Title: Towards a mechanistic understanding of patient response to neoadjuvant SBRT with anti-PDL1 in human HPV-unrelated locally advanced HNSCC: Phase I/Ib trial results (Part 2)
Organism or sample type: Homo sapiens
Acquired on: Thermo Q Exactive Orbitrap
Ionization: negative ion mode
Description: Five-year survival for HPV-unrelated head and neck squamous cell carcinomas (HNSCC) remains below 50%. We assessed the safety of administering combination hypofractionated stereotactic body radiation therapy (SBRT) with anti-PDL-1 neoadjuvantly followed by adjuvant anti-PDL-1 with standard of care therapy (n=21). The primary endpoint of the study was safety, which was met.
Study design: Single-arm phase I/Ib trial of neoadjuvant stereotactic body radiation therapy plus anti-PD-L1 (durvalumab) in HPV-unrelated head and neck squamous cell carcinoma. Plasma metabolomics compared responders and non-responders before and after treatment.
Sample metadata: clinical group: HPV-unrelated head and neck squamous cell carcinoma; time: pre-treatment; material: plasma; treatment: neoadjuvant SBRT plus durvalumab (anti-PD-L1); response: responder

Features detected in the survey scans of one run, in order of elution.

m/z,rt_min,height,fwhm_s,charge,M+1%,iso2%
261.914,0.38,6.9e3,19,-,-,-
155.960,0.38,6.0e3,28,-,-,-
115.002,0.38,5.8e3,7,-,-,-
123.007,0.38,5.2e3,6,-,-,-
146.922,0.39,4.5e4,21,-,-,-
136.931,0.39,2.5e4,21,-,-,-
118.925,0.39,2.5e4,8,-,-,-
92.928,0.39,1.5e4,6,-,-,-
89.924,0.39,1.2e4,18,-,-,-
107.925,0.39,1.2e4,7,-,-,-
226.965,0.39,7.2e3,16,-,-,-
257.925,0.39,6.7e3,22,-,-,-
197.903,0.39,6.7e3,19,-,-,-
276.919,0.39,6.6e3,17,-,-,-
101.974,0.39,6.2e3,9,-,-,-
153.867,0.39,6.1e3,14,-,-,-
146.996,0.39,5.8e3,18,-,-,-
222.976,0.39,5.4e3,14,-,-,-
189.966,0.39,5.2e3,4,-,-,-
109.998,0.39,7.4e3,20,-,-,-
124.003,0.39,4.4e3,5,-,-,-
191.946,0.40,7.0e3,19,-,-,-
90.922,0.40,6.9e3,22,-,-,-
148.938,0.40,6.8e3,15,-,-,-
199.920,0.40,4.7e3,8,-,-,-
235.973,0.41,4.3e4,21,-,-,-
193.926,0.41,4.3e4,14,-,-,-
192.928,0.41,3.1e4,17,-,-,-
132.943,0.41,7.7e3,14,-,-,-
318.929,0.41,6.9e3,16,-,-,-
96.027,0.41,6.4e3,11,-,-,-
275.930,0.41,5.3e3,4,-,-,-
106.927,0.42,2.1e4,16,-,-,-
142.995,0.42,5.7e3,5,-,-,-
153.055,0.42,4.8e3,6,-,-,-
377.005,0.42,4.8e3,6,-,-,-
157.024,0.42,4.4e3,7,-,-,-
79.016,0.43,7.5e3,23,-,-,-
121.014,0.43,5.4e3,18,-,-,-
100.014,0.43,5.3e3,6,-,-,-
131.035,0.44,1.1e4,4,-,-,-
151.025,0.45,5.4e3,8,-,-,-
222.976,0.45,4.6e3,3,-,-,-
136.893,0.46,7.9e3,15,-,-,-
90.932,0.47,4.4e4,6,-,-,-
91.930,0.47,2.7e4,18,-,-,-
162.933,0.47,1.8e4,6,-,-,-
148.918,0.47,1.7e4,6,-,-,-
162.967,0.47,1.7e4,7,-,-,-
178.948,0.47,1.6e4,27,-,-,-
120.923,0.47,6.9e3,9,-,-,-
167.045,0.47,6.6e3,8,-,-,-
193.951,0.47,5.5e3,4,-,-,-
76.011,0.47,5.3e3,7,-,-,-
153.922,0.47,4.9e3,4,-,-,-
142.040,0.47,4.8e3,9,-,-,-
128.009,0.47,4.4e3,6,-,-,-
119.946,0.47,4.1e3,4,-,-,-
135.038,0.47,4.1e3,5,-,-,-
158.035,0.47,3.8e3,5,-,-,-
206.980,0.48,5.2e3,5,-,-,-
275.930,0.48,5.2e3,4,-,-,-
269.212,0.48,4.3e3,4,-,-,-
131.035,0.49,1.1e4,4,-,-,-
176.969,0.49,7.3e3,24,-,-,-
196.943,0.49,4.9e3,15,-,-,-
108.923,0.51,7.8e3,6,-,-,-
147.963,0.51,5.4e3,5,-,-,-
234.975,0.52,5.0e4,21,-,-,-
118.926,0.52,2.5e4,4,-,-,-
208.939,0.52,1.3e4,6,-,-,-
176.949,0.52,1.1e4,16,-,-,-
213.149,0.52,4.2e3,3,-,-,-
99.007,0.53,1.4e4,3,-,-,-
92.928,0.53,1.2e4,3,-,-,-
160.934,0.54,4.2e4,2,-,-,-
280.027,0.54,3.6e4,2,-,-,-
697.012,0.55,1.2e5,5,1,51,-
696.012,0.55,1.0e5,1,-,-,-
931.184,0.56,1.5e5,2,-,-,-
171.498,0.56,1.4e5,2,-,-,-
304.000,0.56,1.3e5,4,-,-,-
605.157,0.56,1.2e5,2,-,-,-
504.034,0.56,8.8e4,5,-,-,-
259.013,0.56,8.7e4,2,-,-,-
252.067,0.56,8.7e4,1,-,-,-
933.182,0.56,7.8e4,1,-,-,-
303.003,0.56,7.8e4,2,-,-,-
352.015,0.56,7.0e4,1,-,-,-
230.982,0.56,5.6e4,2,-,-,-
229.984,0.56,5.1e4,2,-,-,-
675.039,0.56,3.3e4,1,-,-,-
503.035,0.56,1.6e5,2,2,52,-
585.179,0.56,1.5e5,4,-,-,-
176.001,0.56,1.4e5,1,-,-,-
246.085,0.56,9.9e4,2,-,-,-
627.090,0.56,9.5e4,2,-,-,-
97.003,0.56,9.5e4,2,-,-,-
224.072,0.56,9.2e4,3,-,-,-
268.081,0.56,6.5e4,2,-,-,-
619.105,0.56,6.2e4,2,-,-,-
625.113,0.57,1.3e5,4,-,-,-
646.088,0.57,8.5e4,2,-,-,-
165.511,0.57,5.1e4,1,-,-,-
897.233,0.58,1.8e5,3,-,-,-
88.037,0.58,1.5e5,3,-,-,-
290.671,0.58,1.4e5,3,-,-,-
173.092,0.58,1.0e5,3,-,-,-
248.096,0.58,9.7e4,4,-,-,-
141.981,0.58,7.4e4,3,-,-,-
101.548,0.58,5.6e4,3,-,-,-
97.958,0.59,1.6e5,3,-,-,-
288.026,0.59,1.5e5,2,-,-,-
189.087,0.59,1.5e5,3,-,-,-
291.494,0.59,1.3e5,3,-,-,-
197.000,0.59,1.2e5,2,-,-,-
264.952,0.59,1.1e5,4,-,-,-
226.975,0.59,1.1e5,3,-,-,-
87.030,0.59,1.0e5,3,-,-,-
228.075,0.59,9.8e4,3,-,-,-
337.020,0.59,9.7e4,3,-,-,-
185.971,0.59,8.8e4,4,-,-,-
214.003,0.59,8.5e4,4,-,-,-
201.979,0.59,7.9e4,3,-,-,-
158.938,0.59,7.7e4,3,-,-,-
348.104,0.59,7.6e4,4,-,-,-
169.975,0.59,1.6e5,3,-,-,-
663.061,0.59,1.1e5,4,-,-,-
207.014,0.59,1.1e5,2,-,-,-
291.498,0.59,9.3e4,2,-,-,-
140.001,0.59,9.3e4,3,-,-,-
105.044,0.59,7.2e4,3,-,-,-
116.536,0.59,6.6e4,2,-,-,-
94.039,0.59,6.4e4,3,-,-,-
215.010,0.59,6.3e4,2,-,-,-
212.064,0.60,1.8e5,2,-,-,-
581.158,0.60,1.7e5,2,-,-,-
256.014,0.60,1.6e5,3,-,-,-
283.042,0.60,1.6e5,2,-,-,-
299.019,0.60,1.6e5,3,-,-,-
254.981,0.60,1.6e5,2,-,-,-
130.050,0.60,1.6e5,2,-,-,-
361.020,0.60,1.5e5,2,-,-,-
255.047,0.60,1.5e5,2,-,-,-
172.008,0.60,1.5e5,3,-,-,-
311.037,0.60,1.4e5,1,-,-,-
98.963,0.60,1.4e5,3,-,-,-
160.976,0.60,1.3e5,2,-,-,-
240.990,0.60,1.3e5,3,-,-,-
244.001,0.60,1.3e5,3,-,-,-
496.045,0.60,1.3e5,3,-,-,-
211.987,0.60,1.2e5,3,-,-,-
628.114,0.60,1.2e5,2,-,-,-
115.002,0.60,1.1e5,3,-,-,-
228.043,0.60,1.0e5,2,-,-,-
194.927,0.60,1.0e5,2,-,-,-
160.024,0.60,9.9e4,4,-,-,-
240.036,0.60,9.6e4,2,-,-,-
129.066,0.60,9.0e4,3,-,-,-
77.296,0.60,8.3e4,3,-,-,-
93.008,0.60,7.8e4,2,-,-,-
973.127,0.60,1.7e5,3,1,55,-
217.015,0.60,1.4e5,4,-,-,-
627.112,0.60,1.4e5,3,-,-,-
176.001,0.60,1.3e5,2,-,-,-
521.057,0.60,1.1e5,1,-,-,-
478.072,0.60,1.0e5,2,-,-,-
84.027,0.60,5.1e4,2,-,-,-
134.035,0.61,1.1e5,4,-,-,-
462.067,0.61,8.8e4,2,-,-,-
231.062,0.61,6.4e4,2,-,-,-
200.836,0.62,7.9e4,2,-,-,-
121.039,0.62,6.4e4,2,-,-,-
100.003,0.62,5.7e4,3,-,-,-
84.008,0.63,1.8e5,4,-,-,-
217.082,0.63,1.8e5,4,-,-,-
102.055,0.63,1.7e5,1,-,-,-
136.050,0.63,1.7e5,6,-,-,-
125.034,0.63,1.6e5,4,-,-,-
69.008,0.63,1.5e5,9,-,-,-
185.056,0.63,1.5e5,2,-,-,-
229.082,0.63,1.2e5,2,-,-,-
426.022,0.63,1.1e5,1,-,-,-
259.022,0.63,1.1e5,1,-,-,-
152.045,0.63,1.1e5,4,-,-,-
162.964,0.63,9.5e4,2,-,-,-
140.045,0.63,8.5e4,4,-,-,-
111.019,0.63,1.7e5,3,-,-,-
160.060,0.63,1.6e5,1,-,-,-
162.838,0.63,1.5e5,1,-,-,-
241.012,0.63,1.5e5,1,-,-,-
160.841,0.63,1.3e5,1,-,-,-
308.098,0.63,1.1e5,3,-,-,-
138.920,0.63,9.6e4,2,-,-,-
114.018,0.63,9.2e4,5,-,-,-
250.860,0.64,1.1e5,2,-,-,-
195.810,0.64,1.3e5,1,-,-,-
187.041,0.65,1.4e5,2,-,-,-
248.863,0.65,1.1e5,1,-,-,-
102.018,0.65,8.7e4,4,-,-,-
